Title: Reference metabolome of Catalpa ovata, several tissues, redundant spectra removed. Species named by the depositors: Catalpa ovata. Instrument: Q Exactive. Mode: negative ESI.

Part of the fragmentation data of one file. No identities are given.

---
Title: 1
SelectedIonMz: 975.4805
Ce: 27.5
peak_mz: [487.3428,207.1022,915.4600,309.2071,397.1348,225.1131,209.1176,485.3268,486.3299,109.0647,488.3454,71.0126,291.1967,163.1119,89.0231,197.1186,101.0232,415.1468,97.0284,916.4679,113.0234,489.3569,289.1814,125.0236,85.0282,307.1914,161.0238,605.2463]
h: [100.0,62.1,54.8,53.5,36.8,29.6,26.6,25.8,24.4,22.4,22.3,20.5,18.7,16.4,15.4,14.5,13.5,13.0,12.1,11.2,8.2,7.7,7.2,6.9,6.3,5.9,5.3,5.2]

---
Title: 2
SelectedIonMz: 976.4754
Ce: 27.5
peak_mz: [75.0075,310.2102,223.1332,469.3322,309.2065,71.0126,487.3418,197.1171,293.2118,161.0236,397.1331,101.0232,89.0231,488.3484,398.1379,78.9580,224.1385,311.2127,87.0079,291.1963,135.0441,72.9921,437.4191,113.0233,195.1399,470.3322,472.0655,459.9978]
h: [100.0,25.1,24.6,22.4,18.0,17.6,16.9,16.6,13.5,12.3,12.2,11.1,10.9,10.2,9.7,9.4,8.7,7.8,7.5,7.5,7.4,7.2,7.2,7.1,6.8,6.6,6.3,6.1]

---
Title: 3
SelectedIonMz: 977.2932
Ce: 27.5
peak_mz: [285.0404,461.0725,515.2134,286.0440,83.0126,133.0285,101.0233,462.0760]
h: [100.0,43.5,11.7,7.2,6.5,4.6,4.3,4.1]

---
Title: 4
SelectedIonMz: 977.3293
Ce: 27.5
peak_mz: [299.0559,284.0325,475.0880,113.0233,85.0282,175.0239,71.0125,99.0076,476.0913,285.0360,300.0594,95.0126,256.0377,75.0075]
h: [100.0,98.5,64.5,27.9,20.0,12.6,9.1,7.5,7.4,7.1,6.8,5.7,5.1,4.3]

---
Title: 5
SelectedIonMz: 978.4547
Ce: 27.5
peak_mz: [488.3464,489.3506,487.3405,309.2072,486.3305,485.3278,179.0336,161.0225,135.0439,490.3608,310.2117,113.0233,97.0286,116.9275,71.0126,88.9869,644.5423,89.0231,78.9577,115.8639,263.3074,225.1123,121.0294,161.0433]
h: [100.0,96.2,88.1,35.1,29.3,24.7,22.2,18.7,17.0,16.1,14.4,14.2,13.9,13.5,13.4,13.1,12.3,12.0,11.8,11.2,11.2,10.8,10.7,9.6]

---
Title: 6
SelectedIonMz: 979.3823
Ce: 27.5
peak_mz: [99.0076,477.1978,285.0405,113.0234,459.1876,89.0232,71.0126,149.0446,165.0912,136.0157,357.1342,73.0282,151.0392,85.0283,191.0555,101.0232,161.0446,121.1012,297.1342,131.0340,133.0285,233.0662,237.1128,161.0240,621.2412,95.0127,478.2012,207.1022]
h: [100.0,88.7,81.7,54.6,49.6,48.8,48.4,36.4,33.5,30.1,30.0,29.4,25.8,25.1,23.2,20.6,20.3,18.0,14.6,12.4,12.4,11.9,11.4,11.1,11.1,9.0,8.9,8.0]

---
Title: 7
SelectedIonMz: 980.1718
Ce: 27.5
peak_mz: [285.0404,324.0512,461.0724,342.0618,518.0942,500.0834,286.0438,133.0285,462.0764,297.0403,151.0028,284.0323,301.0350,177.0185,113.0231,232.0243,519.0981,257.0455,325.0554,125.0235,85.0282,107.0126,287.0453,463.0775]
h: [100.0,45.7,45.1,39.5,34.3,27.1,26.2,21.2,16.7,16.3,12.6,11.3,7.2,6.2,5.4,5.3,5.3,5.1,5.0,4.8,4.7,4.6,4.3,4.1]

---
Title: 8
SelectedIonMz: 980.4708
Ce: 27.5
peak_mz: [209.1174,503.3383,161.0236,135.0439,179.0335,71.0125,397.1330,309.2065,357.8460,101.0233,116.9273,171.1022,112.8861,343.7824]
h: [100.0,67.5,63.6,55.5,49.6,37.0,35.8,27.5,25.9,25.4,23.3,22.3,21.6,21.6]

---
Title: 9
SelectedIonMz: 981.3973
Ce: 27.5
peak_mz: [461.2027,479.2133,71.0125,101.0232,136.0156,113.0233,85.0282,151.0392,357.1342,72.9918,73.0282,347.1710,161.0236,623.2576,99.0076,462.2063,480.2168,83.0126,521.2236,89.0231,161.0441,97.0284,133.0284,303.1809,179.0342,329.1603,135.0442,545.2258]
h: [100.0,93.4,30.5,30.0,24.3,22.3,21.8,20.2,18.8,17.1,14.7,13.9,12.9,11.7,9.9,9.1,8.8,8.0,7.0,6.0,5.4,5.2,5.2,5.0,4.8,4.7,4.4,4.2]

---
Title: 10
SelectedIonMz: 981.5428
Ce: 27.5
peak_mz: [293.2122,289.1810,397.1349,71.0125,415.1458,89.0232,101.0233,195.1385,109.0648,223.1336,113.0233,290.1846,294.2152,307.1917,275.2015,179.0554,125.0234]
h: [100.0,84.2,32.0,14.6,14.1,12.1,11.0,8.6,8.0,6.2,5.9,5.7,5.6,5.4,4.6,4.4,4.0]

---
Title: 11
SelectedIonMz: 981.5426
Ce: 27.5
peak_mz: [293.2123,307.1916,289.1810,397.1348,71.0126,415.1454,89.0232,101.0232,195.1385,209.1179,245.1906,294.2159,223.1333,113.0233,275.2013,85.0282,125.0235,191.1435,87.0074]
h: [100.0,38.1,37.4,26.0,15.0,13.8,13.5,11.0,8.7,8.5,8.2,7.4,6.3,6.2,5.5,4.6,4.5,4.4,4.0]

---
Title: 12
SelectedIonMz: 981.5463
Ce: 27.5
peak_mz: [293.2122,291.1968,309.2070,397.1351,289.1810,307.1915,197.1175,71.0126,415.1458,89.0232,101.0233,245.1909,111.0803,195.1384,113.0233,209.1174,125.0235,179.0559,87.0074,294.2151,85.0282,235.0811,211.1336,310.2106,119.0336,223.1335,689.3392,191.1437]
h: [100.0,73.0,62.7,51.2,44.7,39.4,34.5,29.9,26.1,22.6,18.0,12.3,11.4,11.4,11.1,9.6,8.7,8.5,7.7,7.3,7.1,7.0,6.5,6.4,6.1,6.1,5.9,4.7]

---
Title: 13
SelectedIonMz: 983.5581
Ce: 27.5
peak_mz: [293.2122,309.2071,397.1351,197.1177,415.1460,291.1967,469.3335,71.0126,101.0232,89.0232,195.1383,211.1336,294.2155,111.0805,113.0234,310.2107,223.1335,275.2018,179.0552,235.0821,125.0235,85.0283,87.0075]
h: [100.0,97.3,34.1,32.1,23.6,19.8,17.5,16.9,12.0,11.9,9.0,8.6,8.5,7.6,7.4,6.9,6.7,4.9,4.7,4.6,4.3,4.1,4.0]

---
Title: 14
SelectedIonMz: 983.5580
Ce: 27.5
peak_mz: [293.2122,309.2070,197.1176,397.1350,415.1456,89.0231,71.0125,291.1965,101.0232,111.0804,195.1382,294.2160,113.0233,211.1333,310.2103,223.1332,125.0235,179.0554,275.2016]
h: [100.0,93.7,42.3,30.2,21.9,14.3,14.2,13.6,9.8,8.5,8.0,7.0,6.2,6.2,6.1,5.8,4.8,4.3,4.3]

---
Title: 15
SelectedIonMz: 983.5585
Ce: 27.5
peak_mz: [293.2122,291.1966,397.1348,71.0125,89.0232,415.1461,101.0232,195.1385,294.2152,113.0234,292.1997,111.0804,179.0552,223.1332,275.2018,119.0337,125.0236,309.2075,87.0075,161.0448,235.0825,85.0282]
h: [100.0,84.2,28.6,18.9,15.2,15.2,15.0,12.2,9.4,8.0,7.5,6.6,5.6,5.6,5.6,5.0,5.0,4.9,4.5,4.4,4.4,4.2]

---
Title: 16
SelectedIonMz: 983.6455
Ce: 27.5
peak_mz: [469.3322,293.2122,470.3359,397.1348,291.1968,211.1334]
h: [100.0,15.4,12.3,5.0,4.7,4.5]

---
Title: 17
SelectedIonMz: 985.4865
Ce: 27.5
peak_mz: [479.2131,101.0232,71.0125,480.2167,85.0282,113.0233,73.0282,347.1710]
h: [100.0,12.6,11.8,10.2,6.7,6.5,6.0,4.9]

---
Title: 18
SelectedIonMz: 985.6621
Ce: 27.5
peak_mz: [471.3477,472.3512]
h: [100.0,14.9]

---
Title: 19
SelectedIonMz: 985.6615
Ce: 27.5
peak_mz: [471.3478,472.3515,470.3364,469.3326]
h: [100.0,13.8,7.0,4.6]

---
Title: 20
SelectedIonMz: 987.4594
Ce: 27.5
peak_mz: [145.0285,987.4598,517.3171,117.0335,119.0491,163.0392,437.3064,455.3164,499.3071,518.3206,307.0817,71.0126]
h: [100.0,98.5,34.2,26.2,17.3,16.6,9.5,7.9,7.9,6.3,5.1,4.5]

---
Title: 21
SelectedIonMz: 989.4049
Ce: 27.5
peak_mz: [217.0717,989.4023,301.1660,285.1348,526.1476,161.0628,134.9931,218.0725,555.2825,302.1698]
h: [100.0,70.0,51.7,44.6,7.3,7.2,7.1,6.2,6.1,4.7]

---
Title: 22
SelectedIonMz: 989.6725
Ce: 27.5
peak_mz: [485.3272,439.3217,469.3323,486.3308,423.3288,467.3173,470.3360,441.3372]
h: [100.0,31.0,23.9,10.8,6.7,5.8,4.7,4.6]

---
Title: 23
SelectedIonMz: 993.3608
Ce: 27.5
peak_mz: [477.1977,99.0076,459.1871,113.0233,89.0231,71.0125,165.0912,149.0446,191.0555,73.0282,85.0282,161.0446,179.0341,297.1339,101.0232,121.1012,621.2396,237.1130,233.0662,207.1019,131.0341,339.1445,519.2073,72.9918,95.0126,478.2005,293.0880,460.1913]
h: [100.0,91.8,70.6,52.8,49.9,45.5,41.7,40.1,25.9,25.5,25.0,20.7,20.0,18.4,18.2,17.2,15.5,14.1,13.7,11.3,10.7,8.1,8.0,7.9,7.9,7.5,6.8,5.4]

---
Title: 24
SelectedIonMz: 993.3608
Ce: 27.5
peak_mz: [477.1977,99.0076,459.1871,113.0233,89.0231,71.0125,165.0912,149.0446,191.0555,73.0282,85.0282,161.0446,179.0341,297.1339,101.0232,121.1012,621.2396,237.1130,233.0662,207.1019,131.0341,339.1445,519.2073,72.9918,95.0126,478.2005,293.0880,460.1913]
h: [100.0,91.8,70.6,52.8,49.9,45.5,41.7,40.1,25.9,25.5,25.0,20.7,20.0,18.4,18.2,17.2,15.5,14.1,13.7,11.3,10.7,8.1,8.0,7.9,7.9,7.5,6.8,5.4]

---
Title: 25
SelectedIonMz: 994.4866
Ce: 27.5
peak_mz: [503.3373,488.3472,489.3503,504.3415,487.3436,161.0235,209.1176,179.0338,490.3549,135.0436,113.0234,441.3387,71.0126,145.0294,133.0282,485.3296,655.5153,505.3425,309.2071,447.7493,86.0049,78.9576]
h: [100.0,89.8,64.3,52.9,52.5,12.6,11.9,11.5,10.4,10.0,9.2,8.8,8.0,7.6,7.3,6.9,6.1,5.9,5.4,4.8,4.7,4.1]

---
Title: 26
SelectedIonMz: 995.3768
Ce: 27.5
peak_mz: [461.2028,479.2133,71.0126,101.0232,85.0283,113.0233,179.0343,72.9918,623.2560,73.0282,347.1710,462.2066,480.2170,521.2234,99.0076,83.0126,161.0447,97.0283,89.0232,303.1809]
h: [100.0,78.2,23.8,22.2,17.4,16.8,13.9,12.3,12.3,11.1,10.5,9.9,7.5,7.4,7.3,5.3,4.7,4.6,4.2,4.2]

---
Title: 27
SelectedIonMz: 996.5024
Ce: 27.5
peak_mz: [487.3419,488.3464,161.0236,179.0341,135.0443,96.9590,289.1807,469.3336,473.3286,71.0125,133.0292,423.3277,648.2312,933.7215,638.7522,116.9276,294.9440,440.3230,82.0272]
h: [100.0,50.5,37.3,36.5,32.7,30.8,30.3,29.2,21.0,20.1,19.3,19.3,15.4,14.5,13.7,13.2,12.0,11.7,11.6]

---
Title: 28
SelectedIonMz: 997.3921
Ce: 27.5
peak_mz: [479.2132,461.2027,71.0125,997.3922,101.0232,85.0282,113.0233,72.9918,347.1706,73.0282,623.2573,109.0283,462.2058,181.0499,373.1297,480.2170,521.2238,99.0076,160.0519,161.0236,83.0127,161.0447,329.1340,175.0754,136.0155,147.0442,89.0232,179.0344]
h: [100.0,98.9,34.7,33.7,30.8,23.4,22.1,14.6,13.9,13.8,13.6,12.8,12.0,11.0,10.4,9.0,9.0,8.8,8.3,8.1,7.1,6.5,6.5,6.2,6.1,5.8,5.5,5.5]

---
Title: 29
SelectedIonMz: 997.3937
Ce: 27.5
peak_mz: [803.3140,771.2880,835.3408,134.0600,804.3167,666.2298,71.0125,785.3044,753.2773,845.3239,772.2911,161.0235,89.0232,113.0232,836.3421,101.0231,712.2742,293.0927,99.0076,285.1244,122.0601,267.1129,85.0282,340.1444,213.1031,135.0442,179.0340,279.1132]
h: [100.0,56.5,36.2,20.6,20.5,15.3,15.2,14.6,14.0,13.1,12.2,11.2,11.0,9.4,8.4,8.0,7.2,6.7,6.5,6.5,6.2,6.2,5.9,5.8,5.6,5.1,5.1,4.9]

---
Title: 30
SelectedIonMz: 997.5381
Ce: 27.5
peak_mz: [309.2072,307.1915,289.1809,197.1177,397.1351,293.2123,71.0126,291.1968,415.1460,101.0233,89.0232,113.0233,209.1173,245.1906,111.0804,125.0235,305.1766,211.1336,179.0555,85.0284,235.0814,97.0282,163.1120,87.0076,195.1381,191.1440,247.1342,310.2105]
h: [100.0,64.2,57.5,56.2,51.5,37.7,31.4,27.1,23.6,22.9,21.8,15.1,13.2,12.7,11.1,11.1,10.9,10.6,9.5,9.3,8.5,8.3,7.5,7.3,7.3,6.9,6.9,5.9]

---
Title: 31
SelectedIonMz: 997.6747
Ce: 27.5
peak_mz: [997.6744,487.3429,469.3326,423.3275,488.3479,467.3184,441.3378,377.2841,393.3185,439.3206,457.3313,470.3353]
h: [100.0,27.9,10.1,8.0,4.2,3.7,3.5,2.4,2.4,2.0,1.5,1.4]
